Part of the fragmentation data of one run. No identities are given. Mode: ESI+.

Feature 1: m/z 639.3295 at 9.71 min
102.0129 Th / 4, 120.0237 Th / 47, 143.0398 Th / 2, 181.9700 Th / 41, 199.9806 Th / 100, 222.9967 Th / 6, 261.9266 Th / 4, 279.9371 Th / 20, 297.9475 Th / 9, 302.9529 Th / 2, 368.1688 Th / 4

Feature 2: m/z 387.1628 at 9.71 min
136.9215 Th / 4, 154.9321 Th / 13, 172.9430 Th / 73, 190.9536 Th / 90, 195.9589 Th / 3, 208.9642 Th / 4, 213.9692 Th / 3, 243.1636 Th / 2, 261.1741 Th / 2, 305.1086 Th / 3, 323.1200 Th / 26, 341.1312 Th / 100, 359.1415 Th / 11, 364.1472 Th / 7

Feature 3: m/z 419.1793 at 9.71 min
97.0077 Th / 6, 120.0237 Th / 5, 130.0081 Th / 58, 148.0186 Th / 100, 171.0347 Th / 3, 209.9650 Th / 14, 227.9756 Th / 19

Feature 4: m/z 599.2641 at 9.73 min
142.9388 Th / 30, 199.9803 Th / 3, 311.1261 Th / 100, 599.2644 Th / 13

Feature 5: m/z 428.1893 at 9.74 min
136.9213 Th / 3, 154.9322 Th / 10, 172.9430 Th / 51, 190.9535 Th / 54, 195.9592 Th / 2, 208.9641 Th / 2, 305.1078 Th / 2, 323.1200 Th / 24, 341.1312 Th / 100, 346.1360 Th / 2, 359.1416 Th / 10, 364.1471 Th / 8

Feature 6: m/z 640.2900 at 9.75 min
102.0129 Th / 4, 120.0237 Th / 47, 121.0273 Th / 3, 142.9389 Th / 3, 181.9700 Th / 37, 182.9319 Th / 4, 182.9731 Th / 3, 199.9807 Th / 100, 200.9423 Th / 42, 200.9827 Th / 10, 222.9968 Th / 6, 261.9261 Th / 4, 279.9373 Th / 17, 280.8988 Th / 16, 280.9382 Th / 3, 297.9476 Th / 10, 298.9095 Th / 7, 311.1260 Th / 9

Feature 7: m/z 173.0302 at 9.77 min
97.0077 Th / 3, 99.0033 Th / 11, 122.0193 Th / 64, 132.0036 Th / 22, 145.0353 Th / 3, 150.0142 Th / 100, 173.0302 Th / 6

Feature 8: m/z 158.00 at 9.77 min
78.9973 Th / 6, 97.0077 Th / 43, 106.9921 Th / 36, 120.0238 Th / 2, 125.0027 Th / 100, 130.0081 Th / 3, 148.0187 Th / 5

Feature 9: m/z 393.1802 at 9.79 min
97.0077 Th / 3, 104.0085 Th / 2, 122.0193 Th / 100, 142.9387 Th / 3, 145.0353 Th / 5, 201.9761 Th / 39, 219.9869 Th / 14, 224.9923 Th / 3, 311.1258 Th / 9

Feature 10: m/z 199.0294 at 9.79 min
78.9972 Th / 4, 97.0077 Th / 18, 106.9920 Th / 40, 125.0026 Th / 100, 130.0080 Th / 3, 148.0186 Th / 5, 158.0031 Th / 47, 176.0136 Th / 31

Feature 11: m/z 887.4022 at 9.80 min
142.9388 Th / 32, 180.9358 Th / 24, 187.9312 Th / 11, 198.9467 Th / 43, 204.9138 Th / 37, 222.9241 Th / 29, 260.8931 Th / 9, 278.9031 Th / 60, 302.8805 Th / 19, 311.1260 Th / 100, 358.8605 Th / 5, 376.8700 Th / 8, 391.1127 Th / 6, 471.0698 Th / 9, 559.3009 Th / 3, 599.2639 Th / 29, 639.2608 Th / 8, 807.4420 Th / 5

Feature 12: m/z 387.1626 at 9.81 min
136.9223 Th / 4, 154.9323 Th / 13, 172.9429 Th / 70, 190.9535 Th / 78, 195.9594 Th / 3, 205.0506 Th / 3, 208.9644 Th / 4, 213.9692 Th / 3, 305.1082 Th / 3, 323.1201 Th / 23, 341.1310 Th / 100, 346.1355 Th / 3, 359.1415 Th / 9, 364.1475 Th / 7

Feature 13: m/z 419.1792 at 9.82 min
97.0077 Th / 6, 120.0237 Th / 5, 130.0080 Th / 60, 148.0186 Th / 100, 171.0347 Th / 3, 209.9650 Th / 14, 227.9756 Th / 20

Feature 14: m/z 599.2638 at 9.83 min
142.9387 Th / 32, 311.1260 Th / 100, 599.2645 Th / 14

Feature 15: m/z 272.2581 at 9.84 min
85.1012 Th / 6, 104.0707 Th / 40, 219.1745 Th / 1, 237.1852 Th / 3, 254.2483 Th / 2, 272.2584 Th / 100

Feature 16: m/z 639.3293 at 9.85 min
102.0130 Th / 4, 120.0237 Th / 52, 143.0399 Th / 2, 181.9700 Th / 43, 199.9806 Th / 100, 204.9138 Th / 5, 222.9238 Th / 3, 222.9969 Th / 7, 261.9269 Th / 5, 279.9369 Th / 21, 297.9478 Th / 11, 302.8806 Th / 2, 302.9522 Th / 2, 368.1681 Th / 4, 425.1836 Th / 2

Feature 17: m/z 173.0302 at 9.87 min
97.0076 Th / 2, 99.0033 Th / 11, 122.0192 Th / 63, 132.0036 Th / 22, 145.0353 Th / 3, 150.0142 Th / 100, 173.0302 Th / 6

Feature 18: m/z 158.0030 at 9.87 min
78.9973 Th / 7, 97.0077 Th / 44, 106.9920 Th / 38, 120.0237 Th / 2, 125.0026 Th / 100, 130.0080 Th / 3, 148.0186 Th / 5

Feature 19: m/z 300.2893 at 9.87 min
86.0603 Th / 5, 100.0758 Th / 14, 104.0706 Th / 5, 106.0653 Th / 4, 282.2790 Th / 100, 300.2900 Th / 50

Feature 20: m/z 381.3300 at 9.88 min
95.0159 Th / 1, 113.0164 Th / 1, 129.0479 Th / 14, 131.0271 Th / 2, 145.0430 Th / 19, 147.0223 Th / 1, 154.1236 Th / 1, 347.2875 Th / 3, 363.3195 Th / 8, 365.2992 Th / 4, 381.3302 Th / 100

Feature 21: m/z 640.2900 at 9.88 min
89.0600 Th / 9, 120.0237 Th / 46, 142.9386 Th / 9, 181.9701 Th / 34, 182.9315 Th / 10, 199.9805 Th / 78, 200.9422 Th / 100, 200.9827 Th / 9, 204.9140 Th / 7, 223.9586 Th / 7, 279.9368 Th / 16, 280.2624 Th / 7, 280.8985 Th / 46, 297.9464 Th / 7, 298.9090 Th / 14, 303.9161 Th / 7, 311.1254 Th / 21, 599.2629 Th / 8

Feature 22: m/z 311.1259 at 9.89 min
142.9388 Th / 86, 150.0269 Th / 2, 268.2634 Th / 16, 282.2791 Th / 20, 311.1260 Th / 100

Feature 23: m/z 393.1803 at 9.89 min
97.0077 Th / 3, 104.0085 Th / 2, 122.0193 Th / 100, 142.9387 Th / 4, 145.0353 Th / 5, 201.9762 Th / 42, 219.9869 Th / 15, 224.9924 Th / 3, 311.1259 Th / 10

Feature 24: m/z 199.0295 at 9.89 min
78.9973 Th / 4, 97.0077 Th / 18, 106.9920 Th / 41, 125.0026 Th / 100, 130.0080 Th / 3, 148.0186 Th / 5, 158.0031 Th / 49, 176.0136 Th / 32

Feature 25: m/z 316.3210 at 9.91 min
85.1013 Th / 2, 88.0759 Th / 16, 105.0336 Th / 1, 106.0369 Th / 1, 106.0864 Th / 24, 149.0601 Th / 5, 150.0634 Th / 4, 203.1803 Th / 1, 255.2318 Th / 2, 298.3101 Th / 1, 316.3211 Th / 100

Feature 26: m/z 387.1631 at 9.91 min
148.1122 Th / 5, 154.9326 Th / 17, 172.9430 Th / 62, 176.1072 Th / 28, 190.9537 Th / 81, 196.1702 Th / 5, 204.1024 Th / 25, 205.0498 Th / 4, 210.1855 Th / 65, 222.1499 Th / 19, 227.2123 Th / 11, 250.1432 Th / 25, 254.2471 Th / 4, 323.1198 Th / 33, 324.1811 Th / 22, 341.1313 Th / 100, 359.1407 Th / 4, 364.1466 Th / 12

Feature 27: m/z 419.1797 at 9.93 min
97.0079 Th / 6, 120.0237 Th / 5, 130.0081 Th / 65, 148.0187 Th / 100, 171.0351 Th / 2, 209.9652 Th / 18, 227.9757 Th / 24, 311.1269 Th / 4, 360.0592 Th / 4

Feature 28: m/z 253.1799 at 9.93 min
95.0492 Th / 3, 97.0286 Th / 7, 99.0442 Th / 2, 123.0442 Th / 8, 141.0547 Th / 43, 151.1118 Th / 2, 179.1069 Th / 17, 197.1175 Th / 100, 253.1799 Th / 17

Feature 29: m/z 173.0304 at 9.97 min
97.0076 Th / 2, 99.0033 Th / 11, 122.0192 Th / 64, 132.0036 Th / 22, 145.0353 Th / 3, 150.0142 Th / 100, 173.0302 Th / 6

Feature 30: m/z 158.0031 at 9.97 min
78.9973 Th / 7, 97.0077 Th / 44, 106.9920 Th / 37, 120.0237 Th / 2, 125.0026 Th / 100, 130.0080 Th / 3, 148.0186 Th / 6, 158.0032 Th / 2

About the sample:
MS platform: Q-Exactive
Study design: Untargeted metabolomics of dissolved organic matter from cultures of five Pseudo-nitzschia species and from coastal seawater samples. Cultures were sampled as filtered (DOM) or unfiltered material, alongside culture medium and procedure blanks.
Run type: blank
Data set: Pseudonitzschia Metabolomes
MassIVE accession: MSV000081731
